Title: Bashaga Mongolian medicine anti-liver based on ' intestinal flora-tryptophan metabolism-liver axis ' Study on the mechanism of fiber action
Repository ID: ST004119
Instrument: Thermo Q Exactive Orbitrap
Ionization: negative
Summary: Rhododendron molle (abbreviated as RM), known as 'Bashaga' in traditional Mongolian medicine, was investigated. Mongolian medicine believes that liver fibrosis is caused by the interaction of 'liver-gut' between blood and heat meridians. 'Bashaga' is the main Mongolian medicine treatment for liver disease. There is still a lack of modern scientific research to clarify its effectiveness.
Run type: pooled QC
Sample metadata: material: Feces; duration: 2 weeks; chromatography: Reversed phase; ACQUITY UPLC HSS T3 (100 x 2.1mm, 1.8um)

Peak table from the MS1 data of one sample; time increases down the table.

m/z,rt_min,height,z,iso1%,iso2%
194.9050,10.92,4.2e5,-,-,-
150.8885,10.92,3.1e5,-,-,-
118.8984,10.92,2.9e5,-,-,-
137.0232,10.92,2.3e5,-,-,-
525.3248,10.92,2.0e5,1,46,-
279.0095,10.92,1.9e5,-,-,-
525.2890,10.92,1.7e5,-,-,-
148.9691,10.92,1.7e5,-,-,-
321.0435,10.92,1.7e5,-,-,-
691.3880,10.92,1.6e5,-,-,-
120.8954,10.92,1.3e5,-,-,-
180.9722,10.92,1.3e5,-,-,-
363.9872,10.92,1.1e5,-,-,-
152.8856,10.92,1.1e5,-,-,-
221.0814,10.92,1.1e5,-,-,-
465.3198,10.92,9.1e4,-,-,-
346.9968,10.92,9.1e4,-,-,-
301.0330,10.92,7.9e4,-,-,-
136.8619,10.92,6.6e4,-,-,-
207.1021,10.92,6.6e4,-,-,-
180.8392,10.92,6.4e4,-,-,-
280.9751,10.92,6.3e4,-,-,-
196.0248,10.92,6.3e4,-,-,-
323.9092,10.92,6.0e4,-,-,-
611.4282,10.92,5.5e4,-,-,-
174.0012,10.92,5.0e4,-,-,-
146.0349,10.92,3.1e4,-,-,-
426.3666,10.92,3.0e4,-,-,-
220.9480,10.92,2.9e4,-,-,-
100.9245,10.92,2.8e4,-,-,-
142.0399,10.92,2.4e4,-,-,-
399.1842,10.96,1.7e5,-,-,-
384.2366,10.96,7.7e4,-,-,-
209.0450,10.96,5.5e4,-,-,-
451.0860,10.96,2.8e4,-,-,-
200.8518,10.96,2.4e4,-,-,-
513.3195,11.00,2.0e5,-,-,-
106.0397,11.00,1.1e5,-,-,-
202.9056,11.00,1.0e5,-,-,-
125.9276,11.00,1.0e5,-,-,-
459.8571,11.00,4.6e4,-,-,-
365.9527,11.00,2.3e4,-,-,-
428.3166,11.03,3.8e5,-,-,-
222.8402,11.03,2.9e5,-,-,-
313.8361,11.03,1.8e5,-,-,-
530.3098,11.03,1.5e5,-,-,-
399.8559,11.03,6.0e4,-,-,-
411.0934,11.03,5.9e4,-,-,-
571.4359,11.03,5.7e4,-,-,-
332.9319,11.03,4.5e4,-,-,-
442.8675,11.03,4.3e4,-,-,-
116.9334,11.03,3.9e4,-,-,-
365.9022,11.03,3.9e4,-,-,-
309.1741,11.07,2.6e5,-,-,-
295.2277,11.07,1.8e5,-,-,-
621.4730,11.07,1.2e5,-,-,-
117.9238,11.10,4.2e5,-,-,-
115.9152,11.10,2.8e5,-,-,-
521.2579,11.10,2.8e5,-,-,-
146.9206,11.10,2.6e5,-,-,-
523.0704,11.10,2.3e5,-,-,-
356.0469,11.10,2.0e5,-,-,-
313.1644,11.10,1.8e5,-,-,-
423.3479,11.10,1.6e5,-,-,-
425.3636,11.10,1.6e5,-,-,-
197.9624,11.10,1.5e5,-,-,-
216.9440,11.10,1.5e5,-,-,-
485.2824,11.10,1.4e5,-,-,-
479.2834,11.10,1.3e5,-,-,-
516.1669,11.10,1.3e5,-,-,-
265.9506,11.10,1.3e5,-,-,-
263.9848,11.10,1.2e5,-,-,-
350.9281,11.10,1.2e5,-,-,-
160.9344,11.10,1.2e5,-,-,-
509.2930,11.10,9.2e4,-,-,-
313.1743,11.10,9.0e4,-,-,-
134.9205,11.10,4.8e4,-,-,-
339.1994,11.10,4.8e4,-,-,-
159.9381,11.10,4.4e4,-,-,-
116.9611,11.10,3.7e4,-,-,-
394.3322,11.14,4.0e5,-,-,-
425.3062,11.14,2.0e5,-,-,-
557.3146,11.14,1.0e5,-,-,-
286.8837,11.14,9.8e4,-,-,-
507.4415,11.14,6.7e4,-,-,-
188.9488,11.14,6.6e4,-,-,-
596.2864,11.14,6.3e4,-,-,-
169.0145,11.14,6.0e4,-,-,-
208.9765,11.14,5.9e4,-,-,-
238.8353,11.14,5.5e4,-,-,-
486.9027,11.14,4.2e4,-,-,-
351.9616,11.14,3.1e4,-,-,-
150.8884,11.17,3.4e5,-,-,-
235.8196,11.17,3.0e5,-,-,-
247.8921,11.17,2.7e5,-,-,-
195.8100,11.17,2.4e5,-,-,-
497.2937,11.17,2.2e5,1,32,-
118.8984,11.17,2.2e5,-,-,-
218.8244,11.17,1.9e5,-,-,-
199.8043,11.17,1.7e5,-,-,-
116.9232,11.17,1.5e5,-,-,-
248.9215,11.17,1.4e5,-,-,-
120.8954,11.17,1.1e5,-,-,-
169.8331,11.17,8.8e4,-,-,-
270.7784,11.17,8.6e4,-,-,-
202.9282,11.17,8.4e4,-,-,-
220.8724,11.17,8.4e4,-,-,-
355.3216,11.17,6.4e4,-,-,-
391.8971,11.17,2.9e4,-,-,-
465.3581,11.21,5.1e5,-,-,-
119.9457,11.21,3.6e5,-,-,-
138.8889,11.21,3.2e5,-,-,-
494.2576,11.21,3.1e5,-,-,-
132.8666,11.21,3.1e5,-,-,-
216.8798,11.21,3.0e5,-,-,-
197.8072,11.21,2.9e5,-,-,-
457.3283,11.21,2.6e5,-,-,-
396.1459,11.21,2.4e5,-,-,-
249.9966,11.21,2.1e5,-,-,-
155.8645,11.21,1.9e5,-,-,-
218.8759,11.21,1.8e5,-,-,-
148.9690,11.21,1.6e5,-,-,-
590.4499,11.21,1.3e5,-,-,-
147.9618,11.21,1.1e5,-,-,-
134.8517,11.21,1.1e5,-,-,-
219.8717,11.21,7.3e4,-,-,-
115.9537,11.21,6.1e4,-,-,-
149.0093,11.21,3.8e4,-,-,-
213.9905,11.21,2.8e4,-,-,-
519.2777,11.25,2.4e5,-,-,-
121.9428,11.25,1.5e5,-,-,-
130.9278,11.25,1.4e5,-,-,-
136.8619,11.25,1.3e5,-,-,-
180.9994,11.25,7.0e4,-,-,-
357.8895,11.25,6.6e4,-,-,-
248.9601,11.28,3.5e5,-,-,-
121.0282,11.28,2.8e5,-,-,-
316.9476,11.28,2.5e5,-,-,-
133.9224,11.28,2.5e5,-,-,-
400.1475,11.28,2.4e5,1,19,43
178.8427,11.28,1.9e5,-,-,-
592.4658,11.28,1.9e5,-,-,-
180.9721,11.28,1.8e5,-,-,-
136.0253,11.28,1.6e5,-,-,-
353.9544,11.28,1.5e5,-,-,-
116.9315,11.28,1.5e5,-,-,-
370.9443,11.28,1.4e5,-,-,-
265.9505,11.28,1.3e5,-,-,-
333.9378,11.28,1.3e5,-,-,-
301.0333,11.28,1.3e5,-,-,-
216.9440,11.28,1.1e5,-,-,-
401.9254,11.28,9.0e4,-,-,-
174.9330,11.28,4.3e4,-,-,-
153.0043,11.28,4.1e4,-,-,-
116.9612,11.28,3.8e4,-,-,-
100.9246,11.28,3.7e4,-,-,-
589.4472,11.32,3.2e5,-,-,-
160.0240,11.32,2.9e5,-,-,-
102.9306,11.32,2.8e5,-,-,-
573.4520,11.32,2.3e5,1,52,-
264.9444,11.32,2.2e5,-,-,-
356.0469,11.32,2.1e5,-,-,-
328.0521,11.32,2.1e5,-,-,-
137.0093,11.32,1.9e5,-,-,-
589.4790,11.32,1.8e5,-,-,-
176.8424,11.32,1.7e5,-,-,-
350.9280,11.32,1.7e5,-,-,-
593.4778,11.32,1.6e5,-,-,-
387.9346,11.32,1.2e5,-,-,-
128.9273,11.32,1.2e5,-,-,-
418.9151,11.32,1.1e5,-,-,-
329.0278,11.32,1.1e5,-,-,-
193.0861,11.32,1.1e5,-,-,-
326.1875,11.32,1.1e5,-,-,-
259.9502,11.32,9.5e4,-,-,-
481.0985,11.32,9.4e4,-,-,-
495.3146,11.32,9.0e4,-,-,-
453.2618,11.32,8.6e4,-,-,-
282.9407,11.32,8.4e4,-,-,-
611.4271,11.32,7.8e4,-,-,-
268.7789,11.32,7.7e4,-,-,-
214.8585,11.32,7.7e4,-,-,-
158.9381,11.32,3.7e4,-,-,-
142.9278,11.35,4.8e5,-,-,-
384.9084,11.35,2.9e5,-,-,-
367.9181,11.35,1.9e5,-,-,-
374.8794,11.35,1.5e5,-,-,-
115.9523,11.35,1.4e5,-,-,-
663.3556,11.35,1.3e5,-,-,-
452.8958,11.35,1.3e5,-,-,-
495.2783,11.35,1.2e5,-,-,-
544.8343,11.35,1.1e5,-,-,-
178.8391,11.35,9.3e4,-,-,-
435.9056,11.35,9.2e4,-,-,-
177.9076,11.35,8.8e4,-,-,-
442.0901,11.35,7.8e4,-,-,-
214.9527,11.35,6.7e4,-,-,-
134.9347,11.35,5.4e4,-,-,-
231.8989,11.35,3.5e4,-,-,-
286.8836,11.39,1.8e5,-,-,-
549.0863,11.39,1.5e5,-,-,-
299.9308,11.39,1.3e5,-,-,-
115.9249,11.39,1.0e5,-,-,-
552.8975,11.39,7.5e4,-,-,-
537.8724,11.39,7.1e4,-,-,-
115.9263,11.39,6.3e4,-,-,-
144.9163,11.39,6.2e4,-,-,-
519.2412,11.42,3.1e5,1,39,-
386.2370,11.42,1.3e5,-,-,-
459.8574,11.42,9.5e4,-,-,-
245.0024,11.42,9.0e4,-,-,-
204.9239,11.42,8.1e4,-,-,-
102.9365,11.42,6.6e4,-,-,-
444.0871,11.42,6.6e4,-,-,-
376.8763,11.42,6.3e4,-,-,-
220.8216,11.42,3.1e4,-,-,-
106.0397,11.46,1.2e5,-,-,-
223.8404,11.46,7.2e4,-,-,-
397.3316,11.46,7.0e4,-,-,-
289.9020,11.46,6.4e4,-,-,-
382.9424,11.46,5.2e4,-,-,-
228.9042,11.46,5.1e4,-,-,-
297.7332,11.46,4.8e4,-,-,-
371.8611,11.49,2.5e5,-,-,-
449.3634,11.49,1.2e5,-,-,-
423.3479,11.49,1.1e5,-,-,-
244.8484,11.49,9.9e4,-,-,-
626.7931,11.49,9.8e4,-,-,-
708.9375,11.49,2.6e4,-,-,-
201.8582,11.53,4.6e5,-,-,-
153.8675,11.53,2.6e5,-,-,-
593.4785,11.53,2.5e5,1,34,-
614.9520,11.53,1.0e5,-,-,-
596.9636,11.53,8.4e4,-,-,-
254.7937,11.53,7.6e4,-,-,-
676.4394,11.53,5.3e4,-,-,-
457.3685,11.53,5.0e4,-,-,-
295.9227,11.53,4.5e4,-,-,-
457.8390,11.53,2.9e4,-,-,-
285.8412,11.53,2.6e4,-,-,-
198.8636,11.57,2.3e5,-,-,-
199.8502,11.57,1.6e5,-,-,-
310.8416,11.57,9.9e4,-,-,-
395.1896,11.57,5.7e4,-,-,-
783.3986,11.57,4.2e4,-,-,-
256.7908,11.57,4.1e4,-,-,-
904.8530,11.60,1.2e5,-,-,-
481.1235,11.60,6.6e4,-,-,-
397.8135,11.60,6.5e4,-,-,-
265.1479,11.60,4.6e4,-,-,-
456.8388,11.64,1.8e5,-,-,-
566.2763,11.64,1.6e5,-,-,-
521.2580,11.64,1.3e5,-,-,-
202.8566,11.64,1.2e5,-,-,-
906.8507,11.64,1.2e5,-,-,-
408.7905,11.64,6.7e4,-,-,-
560.9209,11.64,6.5e4,-,-,-
567.7681,11.64,5.4e4,-,-,-
493.7680,11.64,4.8e4,-,-,-
397.1492,11.64,4.8e4,-,-,-
314.8345,11.64,4.7e4,-,-,-
315.8788,11.64,4.1e4,-,-,-
636.4472,11.64,3.8e4,-,-,-
521.2936,11.64,3.8e4,-,-,-
199.8638,11.64,3.7e4,-,-,-
187.9085,11.64,2.4e4,-,-,-
236.8166,11.67,3.9e5,-,-,-
366.9398,11.67,3.2e5,-,-,-
235.8195,11.67,3.0e5,-,-,-
558.9243,11.67,2.4e5,-,-,-
232.8250,11.67,1.4e5,-,-,-
541.8163,11.67,1.2e5,-,-,-
368.9369,11.67,1.2e5,-,-,-
237.8167,11.67,1.1e5,-,-,-
186.9105,11.67,9.8e4,-,-,-
527.3045,11.67,9.8e4,-,-,-
116.0241,11.67,9.4e4,-,-,-
654.4577,11.67,8.5e4,-,-,-
223.8719,11.67,8.0e4,-,-,-
200.9539,11.67,8.0e4,-,-,-
509.2933,11.67,8.0e4,-,-,-
450.8799,11.67,7.6e4,-,-,-
180.8412,11.67,7.3e4,-,-,-
651.2535,11.67,7.1e4,-,-,-
146.9585,11.67,7.0e4,-,-,-
227.9061,11.67,6.7e4,-,-,-
571.4363,11.67,5.9e4,-,-,-
204.9313,11.67,5.7e4,-,-,-
566.1006,11.67,5.6e4,-,-,-
240.9018,11.67,5.3e4,-,-,-
711.7706,11.67,5.2e4,-,-,-
200.8854,11.67,5.1e4,-,-,-
343.9207,11.67,4.9e4,-,-,-
332.9320,11.67,3.9e4,-,-,-
651.0788,11.67,3.8e4,-,-,-
202.8622,11.67,3.5e4,-,-,-
162.9127,11.71,3.7e5,1,13,-
255.7906,11.71,2.3e5,-,-,-
525.3253,11.71,2.1e5,1,26,-
341.2697,11.71,1.8e5,-,-,-
221.8740,11.71,1.0e5,-,-,-
159.8857,11.71,1.0e5,-,-,-
369.1737,11.71,1.0e5,-,-,-
222.8293,11.71,5.1e4,-,-,-
136.0253,11.71,5.0e4,-,-,-
620.8346,11.71,5.0e4,-,-,-
714.7887,11.71,4.5e4,-,-,-
243.8939,11.74,1.5e5,-,-,-
173.9647,11.74,7.6e4,-,-,-
535.8577,11.74,6.1e4,-,-,-
233.9475,11.74,5.3e4,-,-,-
183.9159,11.74,4.8e4,-,-,-
211.8820,11.74,4.0e4,-,-,-
603.4624,11.78,4.6e4,-,-,-
400.8562,11.78,3.8e4,-,-,-
253.7935,11.81,3.5e5,-,-,-
353.2004,11.81,2.1e5,-,-,-
669.3095,11.81,2.0e5,-,-,-
155.8645,11.81,1.7e5,-,-,-
511.2731,11.81,1.3e5,-,-,-
888.8584,11.81,9.4e4,-,-,-
502.8504,11.81,8.8e4,-,-,-
198.9035,11.81,5.6e4,-,-,-
224.8030,11.81,5.5e4,-,-,-
507.3144,11.81,5.2e4,-,-,-
493.2991,11.81,4.4e4,-,-,-
163.9073,11.81,4.3e4,-,-,-
123.9008,11.81,4.2e4,-,-,-
351.9621,11.81,4.2e4,-,-,-
261.8389,11.81,2.3e4,-,-,-
226.8298,11.85,3.4e5,-,-,-
505.2626,11.85,1.8e5,-,-,-
365.9024,11.85,1.4e5,-,-,-
417.8724,11.85,1.0e5,-,-,-
199.9011,11.85,7.9e4,-,-,-
146.9588,11.85,7.2e4,-,-,-
575.4673,11.85,6.5e4,-,-,-
672.8044,11.85,6.5e4,-,-,-
996.7389,11.85,6.2e4,-,-,-
244.9031,11.85,5.9e4,-,-,-
107.0237,11.85,5.8e4,-,-,-
227.8299,11.85,5.2e4,-,-,-
441.9339,11.85,5.1e4,-,-,-
161.8837,11.85,4.7e4,-,-,-
266.9845,11.85,4.3e4,-,-,-
517.2262,11.88,2.2e5,-,-,-
587.8272,11.88,7.1e4,-,-,-
356.9563,11.88,4.7e4,-,-,-
842.7584,11.88,4.2e4,-,-,-
402.8956,11.92,3.0e4,-,-,-
258.9429,11.92,2.9e4,-,-,-
526.9111,11.92,2.9e4,-,-,-
757.7815,11.96,3.9e4,-,-,-
894.7725,11.96,3.5e4,-,-,-
382.2210,11.99,1.8e5,-,-,-
505.2995,11.99,1.0e5,1,36,-
360.7146,11.99,9.5e4,-,-,-
479.1543,11.99,9.2e4,-,-,-
605.4782,11.99,8.9e4,-,-,-
241.8987,11.99,7.2e4,-,-,-
305.9260,11.99,4.2e4,-,-,-
119.0237,11.99,4.0e4,-,-,-
232.8804,11.99,3.4e4,-,-,-
511.3096,12.03,8.7e4,-,-,-
107.0237,12.03,6.4e4,-,-,-
266.0431,12.03,6.0e4,-,-,-
130.0399,12.03,3.3e4,-,-,-
147.0189,12.06,2.7e4,-,-,-
572.8515,12.06,2.7e4,-,-,-
169.9986,12.06,2.7e4,-,-,-
280.9829,12.06,2.5e4,-,-,-
390.9036,12.10,7.3e4,-,-,-
488.8803,12.10,6.4e4,-,-,-
573.8579,12.10,6.4e4,-,-,-
146.9600,12.10,5.4e4,-,-,-
411.3481,12.10,5.3e4,-,-,-
164.0092,12.10,4.1e4,-,-,-
190.9373,12.10,3.3e4,-,-,-
339.1998,12.10,3.0e4,-,-,-
206.9497,12.10,2.7e4,-,-,-
911.7637,12.13,1.7e5,-,-,-
362.7144,12.13,8.5e4,-,-,-
506.2037,12.13,7.2e4,-,-,-
397.2264,12.13,5.9e4,-,-,-
151.9977,12.13,4.4e4,-,-,-
195.9053,12.13,3.5e4,-,-,-
421.2265,12.17,4.3e5,1,28,-
118.9256,12.17,1.4e5,-,-,-
519.2418,12.17,8.7e4,-,-,-
180.9994,12.17,5.8e4,-,-,-
645.8355,12.17,5.5e4,-,-,-
668.4742,12.17,4.6e4,-,-,-
521.2573,12.17,3.3e4,-,-,-
594.4821,12.17,2.5e4,-,-,-
176.0456,12.17,2.3e4,-,-,-
327.2902,12.21,3.2e5,-,-,-
356.0469,12.21,2.0e5,-,-,-
216.8798,12.21,1.8e5,-,-,-
226.9087,12.21,1.8e5,-,-,-
182.9185,12.21,1.8e5,-,-,-
